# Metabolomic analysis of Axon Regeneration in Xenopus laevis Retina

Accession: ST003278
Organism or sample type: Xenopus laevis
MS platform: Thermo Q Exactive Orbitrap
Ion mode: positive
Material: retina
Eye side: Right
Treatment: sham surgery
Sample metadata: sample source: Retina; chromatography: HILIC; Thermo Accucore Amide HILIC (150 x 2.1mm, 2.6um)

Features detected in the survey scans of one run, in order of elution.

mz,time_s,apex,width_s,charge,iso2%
752.5129,190,1.3e5,16,-,-
514.3147,190,1.3e5,29,-,-
196.0034,190,1.3e5,5,-,-
394.3514,190,1.2e5,5,-,-
665.4641,190,1.2e5,15,-,-
368.2874,190,1.1e5,47,-,-
809.5859,191,1.6e5,8,-,-
100.0395,192,2.8e5,161,-,-
758.5670,193,1.2e6,6,-,-
786.5983,193,3.1e5,4,-,-
704.5202,193,2.7e5,7,1,-
81.3937,193,2.5e5,7,-,-
84.5082,193,2.3e5,7,-,-
67.0296,193,1.7e5,164,-,-
72.0813,194,6.6e5,96,-,-
84.0811,195,2.4e5,195,-,-
137.0437,195,1.6e5,9,-,-
228.1011,198,3.5e5,6,-,-
193.0966,198,1.9e5,12,-,-
217.1040,198,1.5e5,12,-,-
336.2361,198,1.2e5,13,-,-
341.1484,198,1.2e5,10,-,-
94.0654,199,7.9e5,71,-,-
95.0242,199,7.8e5,158,-,-
80.0499,199,7.6e5,69,-,-
327.1327,199,4.7e5,14,-,-
96.0558,199,4.1e5,166,-,-
367.2830,199,2.8e5,14,-,-
79.0295,199,2.5e5,151,-,-
325.1172,199,2.1e5,17,-,-
420.3304,199,1.7e5,95,-,-
116.0705,199,1.5e5,35,-,-
81.0438,199,1.3e5,64,-,-
206.1016,200,2.4e5,32,-,-
122.0810,200,2.1e5,32,-,-
168.1225,200,1.6e5,57,-,-
224.1849,200,1.4e5,25,-,-
190.1068,200,1.3e5,70,-,-
284.3267,201,2.5e5,9,-,-
322.2941,201,1.1e5,34,-,-
272.1846,202,9.5e5,15,1,-
348.2091,202,5.2e5,13,-,-
202.1795,202,3.8e5,26,-,-
346.2211,202,3.0e5,16,-,-
440.2661,202,1.4e5,71,-,-
180.1377,204,4.3e5,7,-,-
213.1049,204,1.7e5,19,-,-
184.1438,204,1.5e5,7,-,-
216.1951,204,1.3e5,21,-,-
199.1799,205,1.6e5,21,-,-
212.1750,205,1.4e5,19,-,-
184.1690,205,1.4e5,20,-,-
194.1533,206,8.2e5,18,1,15
155.1538,206,6.8e5,18,1,-
229.1328,206,5.2e5,10,-,-
852.5505,206,5.0e5,10,1,-
243.1483,206,4.2e5,13,1,-
186.1482,206,3.9e5,18,-,-
209.1641,206,3.8e5,18,-,-
830.5669,206,3.1e5,12,1,-
378.1967,206,3.0e5,21,1,-
83.0567,206,2.6e5,7,-,-
906.5974,206,2.3e5,10,1,-
208.1689,206,1.9e5,10,-,-
98.0432,206,1.9e5,202,-,-
818.6031,206,1.8e5,13,1,-
189.1380,206,1.8e5,12,-,-
198.1594,206,1.7e5,18,-,-
270.1842,206,1.4e5,13,-,-
146.9799,206,1.2e5,29,-,-
275.1379,206,1.1e5,19,-,-
185.1643,206,1.1e5,17,-,-
223.1069,206,1.1e5,16,-,-
188.1639,206,1.1e5,20,-,-
780.5513,207,1.2e6,16,1,-
200.1653,207,9.5e5,19,-,-
854.5670,207,5.4e5,10,1,-
89.6175,207,3.2e5,13,-,-
856.5831,207,3.0e5,10,1,-
756.5512,207,2.8e5,16,1,-
704.5199,207,2.3e5,17,-,-
784.5839,207,2.3e5,15,1,-
214.1810,207,2.1e5,17,-,-
792.5878,207,2.0e5,17,1,-
205.1329,207,1.7e5,19,-,-
164.0561,207,1.6e5,18,-,-
908.6137,207,1.5e5,12,-,-
97.6174,207,1.4e5,10,-,-
554.2858,207,1.2e5,16,-,-
89.3935,207,1.2e5,10,-,-
339.1998,207,1.2e5,21,-,-
826.5349,207,1.1e5,19,-,-
692.3898,207,1.1e5,9,-,-
802.5353,207,1.1e5,17,-,-
730.5355,208,7.9e5,17,1,-
782.5679,208,6.0e5,16,1,-
778.5354,208,4.6e5,17,1,-
786.5985,208,3.5e5,16,1,-
84.5082,208,2.6e5,14,-,-
718.5721,208,2.5e5,15,-,-
81.3937,208,2.5e5,13,-,-
828.5510,208,1.8e5,10,1,-
92.7320,208,1.5e5,15,-,-
790.5718,208,1.5e5,10,-,-
89.7290,208,1.5e5,16,-,-
343.2943,208,1.4e5,26,-,-
754.5356,208,1.3e5,18,-,-
371.3254,208,1.3e5,6,-,-
852.5160,208,1.0e5,8,-,-
700.4528,210,1.2e5,16,-,-
660.4209,210,1.1e5,14,-,-
83.0564,211,3.2e5,23,-,-
526.2685,213,2.2e5,7,-,-
171.1486,213,1.3e5,43,-,-
526.2704,214,3.6e5,18,-,-
554.3217,214,1.5e5,7,-,-
274.2002,214,1.2e5,7,-,-
734.5682,215,1.3e6,24,1,14
746.6031,215,6.0e5,18,1,15
706.5359,215,5.2e5,27,1,-
788.6144,215,2.2e5,18,1,-
650.4369,215,2.1e5,15,-,-
112.0505,215,1.9e5,26,-,-
746.5675,215,1.5e5,18,-,-
705.5234,215,1.2e5,17,-,-
259.1432,215,1.1e5,16,-,-
195.1486,216,1.1e6,19,-,-
136.1117,216,4.8e5,45,-,-
211.1515,216,4.7e5,10,-,-
198.1846,216,4.2e5,21,-,-
181.1329,216,2.7e5,10,-,-
127.1227,216,2.3e5,36,-,-
472.3403,216,1.9e5,20,-,-
127.0864,216,1.8e5,21,-,-
228.0970,216,1.5e5,7,-,-
191.1536,216,1.5e5,21,-,-
633.3275,216,1.5e5,21,-,-
227.1204,216,1.4e5,21,-,-
555.3618,216,1.4e5,22,-,-
204.1951,216,1.3e5,17,-,-
719.5752,216,1.2e5,20,-,-
250.1304,216,1.1e5,9,-,-
480.3068,218,7.9e5,10,1,-
83.0563,218,2.6e5,4,-,-
703.5725,220,2.4e5,5,1,-
550.3850,220,1.4e5,5,-,-
590.3198,220,1.1e5,4,-,-
546.3535,221,1.0e6,4,1,-
184.0727,221,7.5e5,4,-,-
548.3693,221,2.9e5,4,-,-
454.2912,221,2.6e5,13,-,-
142.0827,221,1.7e5,5,-,-
508.3378,222,3.0e5,3,-,-
452.2755,222,2.0e5,16,1,-
526.3247,222,1.1e5,10,-,-
880.5092,223,6.7e5,18,1,28
527.2735,223,1.2e5,14,-,-
385.2720,223,1.1e5,7,-,-
446.3249,223,1.1e5,15,-,-
528.3069,224,1.0e6,17,1,-
426.3562,224,6.5e5,9,1,-
126.1275,224,2.7e5,23,-,-
448.3404,224,2.6e5,13,-,-
504.3068,224,2.3e5,18,1,-
160.0751,224,1.6e5,21,-,-
400.3408,224,1.6e5,7,-,-
131.5711,224,1.5e5,17,-,-
524.2751,224,1.4e5,15,-,-
267.1329,224,1.2e5,9,-,-
530.3222,224,1.2e5,20,-,-
548.2728,225,2.7e5,21,-,-
500.2391,226,6.7e5,14,1,-
650.4372,226,4.6e5,6,1,-
460.2078,226,4.5e5,14,1,-
420.1766,226,4.4e5,13,1,-
380.1455,226,3.5e5,15,-,-
340.1144,226,2.4e5,10,-,-
494.2133,226,2.1e5,10,-,-
454.1820,226,2.0e5,8,-,-
300.0832,226,1.9e5,12,-,-
414.1510,226,1.6e5,13,-,-
374.1199,226,1.2e5,8,-,-
534.2448,226,1.2e5,9,-,-
199.0006,227,5.4e5,5,-,-
620.3905,227,2.5e5,9,-,-
622.4059,227,2.2e5,7,-,-
134.0808,227,2.1e5,43,-,-
648.4214,227,1.7e5,8,-,-
608.3908,227,1.3e5,5,-,-
83.0567,229,2.6e5,6,-,-
388.2526,230,3.2e5,13,-,-
432.2789,230,2.9e5,12,-,-
228.2679,230,2.8e5,12,-,-
327.1328,230,2.4e5,7,-,-
576.4088,230,2.3e5,14,1,-
488.3566,230,1.8e5,14,-,-
272.2574,230,1.8e5,14,-,-
346.3092,230,1.8e5,10,-,-
393.2845,230,1.6e5,10,-,-
367.2830,230,1.5e5,8,-,-
